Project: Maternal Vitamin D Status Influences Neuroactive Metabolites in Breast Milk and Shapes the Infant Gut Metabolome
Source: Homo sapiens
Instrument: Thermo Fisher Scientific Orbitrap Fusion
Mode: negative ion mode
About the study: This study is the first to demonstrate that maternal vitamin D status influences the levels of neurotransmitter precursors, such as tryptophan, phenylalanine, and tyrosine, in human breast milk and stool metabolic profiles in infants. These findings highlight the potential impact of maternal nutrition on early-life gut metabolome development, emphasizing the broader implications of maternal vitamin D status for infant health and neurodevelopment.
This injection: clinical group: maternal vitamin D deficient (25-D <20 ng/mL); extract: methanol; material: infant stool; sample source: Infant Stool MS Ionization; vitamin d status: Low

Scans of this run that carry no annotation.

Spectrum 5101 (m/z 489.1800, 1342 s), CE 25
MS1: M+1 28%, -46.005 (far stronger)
202.0788:100 202.1011:10 202.0502:7 443.1760:5

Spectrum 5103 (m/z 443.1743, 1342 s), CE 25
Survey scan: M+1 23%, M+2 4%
202.0788:100 202.1011:9 96.9599:8 202.0504:7 202.1134:4

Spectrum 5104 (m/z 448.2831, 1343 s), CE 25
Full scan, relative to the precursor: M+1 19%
202.0788:100 448.2840:11 202.1010:8 202.1078:4 202.0434:4

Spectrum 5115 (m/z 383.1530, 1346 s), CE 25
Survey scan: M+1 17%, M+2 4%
202.0788:100 383.1535:68 96.9598:36 202.1011:11 202.0497:6 202.1074:5

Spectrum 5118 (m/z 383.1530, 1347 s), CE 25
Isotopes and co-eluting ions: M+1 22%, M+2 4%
202.0788:100 383.1530:72 96.9599:26 202.1013:12 202.0499:5 202.1074:5 202.0442:4

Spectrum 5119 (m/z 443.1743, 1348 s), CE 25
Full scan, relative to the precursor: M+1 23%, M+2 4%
202.0788:100 202.1012:11 96.9598:7 202.1074:5

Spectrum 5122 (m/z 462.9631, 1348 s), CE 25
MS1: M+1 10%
202.0788:100 202.1012:10 418.9739:9 218.9864:7 168.9894:6

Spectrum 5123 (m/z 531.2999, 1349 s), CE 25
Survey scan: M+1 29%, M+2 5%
202.0788:100 531.2999:57 202.1013:11

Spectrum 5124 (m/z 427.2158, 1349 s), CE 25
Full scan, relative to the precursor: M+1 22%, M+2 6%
202.0788:100 427.2168:63 202.1013:10 383.1538:5

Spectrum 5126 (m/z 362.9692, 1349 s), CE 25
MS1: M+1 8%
202.0788:100 168.9893:53 318.9797:50 118.9924:17 202.1011:11 202.1074:5 319.9831:4

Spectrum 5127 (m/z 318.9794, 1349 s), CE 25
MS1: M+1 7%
168.9893:100 318.9797:73 202.0788:63 118.9923:40 202.1010:7 202.0498:4

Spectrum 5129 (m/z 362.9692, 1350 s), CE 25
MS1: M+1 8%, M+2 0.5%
202.0788:100 318.9796:34 168.9894:33 118.9924:13 202.1012:10 202.0499:8

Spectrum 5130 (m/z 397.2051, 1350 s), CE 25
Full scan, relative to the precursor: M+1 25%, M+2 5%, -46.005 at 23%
202.0788:100 397.2061:27 202.1012:10 202.0501:8

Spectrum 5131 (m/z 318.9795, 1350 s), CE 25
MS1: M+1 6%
168.9893:100 202.0788:92 318.9797:76 118.9923:45 202.1012:10 202.1076:5 169.9926:4

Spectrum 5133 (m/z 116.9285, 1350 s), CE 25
116.9282:100 99.9255:54 73.0291:11

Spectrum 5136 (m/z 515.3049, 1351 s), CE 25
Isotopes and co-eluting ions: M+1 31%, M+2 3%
202.0788:100 202.1011:10 202.0501:7 202.0440:4 202.1075:4

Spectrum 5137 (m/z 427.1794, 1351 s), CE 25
202.0788:100 427.1804:17 202.1011:9 202.0501:6 383.1536:5 202.1075:4

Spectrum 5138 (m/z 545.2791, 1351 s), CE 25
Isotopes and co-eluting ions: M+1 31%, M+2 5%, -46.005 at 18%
202.0788:100 545.2788:29 202.1012:11 202.0497:5 202.1073:5

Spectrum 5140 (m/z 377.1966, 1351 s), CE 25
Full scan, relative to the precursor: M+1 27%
202.0788:100 202.1011:11 377.1973:8 202.0501:7

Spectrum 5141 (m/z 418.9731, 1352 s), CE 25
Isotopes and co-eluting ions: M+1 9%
202.0788:100 202.1012:10 202.0500:8 202.1075:4

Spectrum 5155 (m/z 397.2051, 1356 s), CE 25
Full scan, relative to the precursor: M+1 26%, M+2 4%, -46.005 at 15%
202.0788:100 397.2055:39 202.1008:10 202.1080:5

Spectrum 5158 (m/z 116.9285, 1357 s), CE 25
116.9282:100 99.9255:51 73.0291:12

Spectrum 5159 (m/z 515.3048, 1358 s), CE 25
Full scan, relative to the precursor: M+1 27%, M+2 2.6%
202.0788:100 202.0500:9 202.1011:9

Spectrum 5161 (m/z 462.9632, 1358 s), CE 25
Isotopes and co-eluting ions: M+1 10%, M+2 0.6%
202.0788:100 418.9741:10 168.9893:10 202.1012:9 218.9861:9 202.0500:8

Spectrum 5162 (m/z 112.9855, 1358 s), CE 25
68.9953:100 112.9851:7 57.1956:4 58.3562:4 101.3244:4

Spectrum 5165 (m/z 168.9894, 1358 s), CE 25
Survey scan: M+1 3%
168.9893:100 124.3880:5 91.1966:4 116.3397:4 65.3447:3 126.2755:3 92.8004:3 64.8238:3 51.3948:3

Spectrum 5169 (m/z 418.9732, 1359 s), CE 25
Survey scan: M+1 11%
202.0788:100 202.1012:9 202.0501:8 168.9893:5

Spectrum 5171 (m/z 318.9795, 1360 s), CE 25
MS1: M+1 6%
168.9893:100 318.9797:81 202.0788:53 118.9923:37 202.1013:6

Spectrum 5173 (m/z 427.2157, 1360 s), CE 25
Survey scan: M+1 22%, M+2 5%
202.0788:100 202.1011:9 202.0505:6 202.1078:4

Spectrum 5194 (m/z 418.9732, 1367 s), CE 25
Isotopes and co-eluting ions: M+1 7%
202.0788:100 202.1011:10 202.0502:8 418.9744:7 168.9894:6 218.9862:5

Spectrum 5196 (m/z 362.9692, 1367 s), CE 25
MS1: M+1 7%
202.0788:100 318.9798:71 168.9893:52 118.9924:17 202.1010:10 202.0499:7 202.1140:4 202.1075:4

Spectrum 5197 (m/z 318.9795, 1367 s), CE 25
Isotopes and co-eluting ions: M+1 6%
168.9893:100 318.9798:68 202.0788:62 118.9924:38 202.1009:7

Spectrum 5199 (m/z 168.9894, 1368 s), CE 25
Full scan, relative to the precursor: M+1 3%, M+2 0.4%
168.9893:100 150.1580:3 115.1462:2 52.8974:2

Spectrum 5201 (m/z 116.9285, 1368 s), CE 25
116.9282:100 99.9255:54 73.0291:13

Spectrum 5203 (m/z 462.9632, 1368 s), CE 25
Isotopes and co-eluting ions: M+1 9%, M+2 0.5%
202.0788:100 202.0499:9 202.1011:9 168.9893:9 218.9863:9

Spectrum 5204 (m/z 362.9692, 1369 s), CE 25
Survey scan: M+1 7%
202.0788:100 318.9796:42 168.9894:35 118.9924:11 202.1011:8 202.0500:8

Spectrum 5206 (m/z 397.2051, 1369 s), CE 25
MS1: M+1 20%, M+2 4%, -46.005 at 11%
202.0788:100 397.2055:48 202.1013:12 202.1074:5

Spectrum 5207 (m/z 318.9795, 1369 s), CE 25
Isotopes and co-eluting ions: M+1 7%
202.0788:100 168.9893:96 318.9797:72 118.9923:41 202.1010:10 202.1075:6 169.9927:6

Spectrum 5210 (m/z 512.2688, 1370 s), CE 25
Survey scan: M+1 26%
202.0788:100 202.1013:9 202.8878:5 202.1073:4

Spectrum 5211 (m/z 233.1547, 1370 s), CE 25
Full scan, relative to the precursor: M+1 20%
202.0788:100 233.1548:23 202.1011:9 202.0505:7 202.8854:4

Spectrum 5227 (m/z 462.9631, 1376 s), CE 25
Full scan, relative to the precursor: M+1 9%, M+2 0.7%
202.0788:100 202.1012:10 218.9862:10 168.9893:9 418.9743:8 202.0433:6 202.1077:6

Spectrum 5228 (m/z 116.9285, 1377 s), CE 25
116.9282:100 99.9255:58 73.0291:12

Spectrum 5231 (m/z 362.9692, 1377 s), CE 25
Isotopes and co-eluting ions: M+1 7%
202.0788:100 168.9893:54 318.9798:43 118.9923:17 202.1011:11 202.1075:5

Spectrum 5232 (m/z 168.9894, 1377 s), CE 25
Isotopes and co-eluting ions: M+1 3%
168.9894:100 150.9393:5 100.3493:3 113.1930:3 160.2079:3 61.4632:3 69.1499:2 56.1115:2 55.2341:2

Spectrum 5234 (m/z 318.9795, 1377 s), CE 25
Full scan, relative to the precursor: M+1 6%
168.9893:100 318.9797:65 202.0788:58 118.9923:41 202.1010:6

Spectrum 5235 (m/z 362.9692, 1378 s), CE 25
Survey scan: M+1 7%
202.0788:100 168.9893:33 318.9798:32 202.0960:13 118.9923:11 202.1007:10 202.1076:5 319.9832:4

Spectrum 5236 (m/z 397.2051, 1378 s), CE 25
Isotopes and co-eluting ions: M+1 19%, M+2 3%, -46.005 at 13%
202.0788:100 397.2055:36 202.1009:9 202.1078:5 202.1136:4

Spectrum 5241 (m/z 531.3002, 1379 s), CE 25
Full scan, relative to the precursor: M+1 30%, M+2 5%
202.0788:100 202.1012:10 202.1076:5

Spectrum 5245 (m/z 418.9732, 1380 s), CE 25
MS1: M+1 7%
202.0788:100 202.1011:10 202.0497:9 418.9744:6 218.9863:6 168.9892:6

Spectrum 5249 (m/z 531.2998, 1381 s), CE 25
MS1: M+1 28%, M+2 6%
202.0788:100 531.3015:24 202.1012:11 202.1079:5

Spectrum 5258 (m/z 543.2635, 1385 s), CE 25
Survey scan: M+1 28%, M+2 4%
202.0788:100 543.2650:14 202.1011:11 202.0443:5 202.1073:5
